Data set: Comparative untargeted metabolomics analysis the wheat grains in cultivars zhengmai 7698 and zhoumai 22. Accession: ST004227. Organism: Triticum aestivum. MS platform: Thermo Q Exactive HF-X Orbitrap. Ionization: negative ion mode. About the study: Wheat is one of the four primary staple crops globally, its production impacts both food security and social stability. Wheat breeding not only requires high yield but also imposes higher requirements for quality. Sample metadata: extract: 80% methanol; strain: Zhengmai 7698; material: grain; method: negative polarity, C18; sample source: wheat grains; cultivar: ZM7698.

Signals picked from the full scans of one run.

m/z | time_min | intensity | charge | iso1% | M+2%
1240.6968 | 8.70 | 1.8e6 | 1 | 82 | -
949.3256 | 8.70 | 1.5e6 | 1 | 41 | -
713.3529 | 8.71 | 5.6e6 | 1 | 37 | 35
813.3505 | 8.71 | 4.0e6 | 1 | 32 | -
927.3438 | 8.71 | 2.6e6 | 1 | 40 | -
881.3378 | 8.71 | 2.2e6 | 1 | 45 | -
1355.7559 | 8.71 | 1.9e6 | 1 | 78 | -
995.3307 | 8.71 | 1.1e6 | 1 | 59 | -
781.3398 | 8.71 | 1.1e6 | - | - | -
453.3013 | 8.71 | 1.0e6 | - | - | -
465.2138 | 8.72 | 1.8e6 | - | - | -
770.5628 | 8.72 | 1.2e6 | - | - | -
221.6253 | 8.73 | 1.1e6 | - | - | -
337.1996 | 8.74 | 3.2e6 | 1 | 20 | -
461.2638 | 8.74 | 3.0e6 | 1 | 28 | -
450.2628 | 8.76 | 2.5e6 | 1 | 29 | -
431.2204 | 8.77 | 8.1e6 | 1 | 23 | -
896.5628 | 8.77 | 7.3e6 | - | - | -
542.2504 | 8.77 | 2.6e6 | 1 | 28 | -
499.2083 | 8.77 | 1.5e6 | - | - | -
550.3158 | 8.77 | 1.5e6 | 1 | 24 | -
898.5706 | 8.77 | 1.1e6 | - | - | -
520.2682 | 8.78 | 8.3e6 | 1 | 27 | 6
959.5952 | 8.78 | 5.2e6 | 1 | 57 | -
680.2412 | 8.78 | 5.0e6 | 1 | 34 | -
748.2286 | 8.78 | 3.2e6 | 1 | 34 | -
964.5499 | 8.78 | 3.2e6 | - | - | -
341.1089 | 8.78 | 2.3e6 | - | - | -
610.2380 | 8.78 | 1.7e6 | - | - | -
487.2862 | 8.78 | 1.2e6 | 1 | 35 | -
952.1903 | 8.78 | 1.1e6 | - | - | -
612.2536 | 8.79 | 6.9e6 | 1 | 31 | -
271.2279 | 8.79 | 5.8e6 | 1 | 19 | -
816.2165 | 8.79 | 2.2e6 | 1 | 24 | -
367.2466 | 8.79 | 2.1e6 | 1 | 19 | -
339.2152 | 8.79 | 2.1e6 | - | - | -
884.2038 | 8.79 | 1.5e6 | - | - | -
534.2374 | 8.79 | 1.0e6 | - | - | -
299.2591 | 8.80 | 6.0e6 | 1 | 20 | -
897.5672 | 8.80 | 3.6e6 | - | - | -
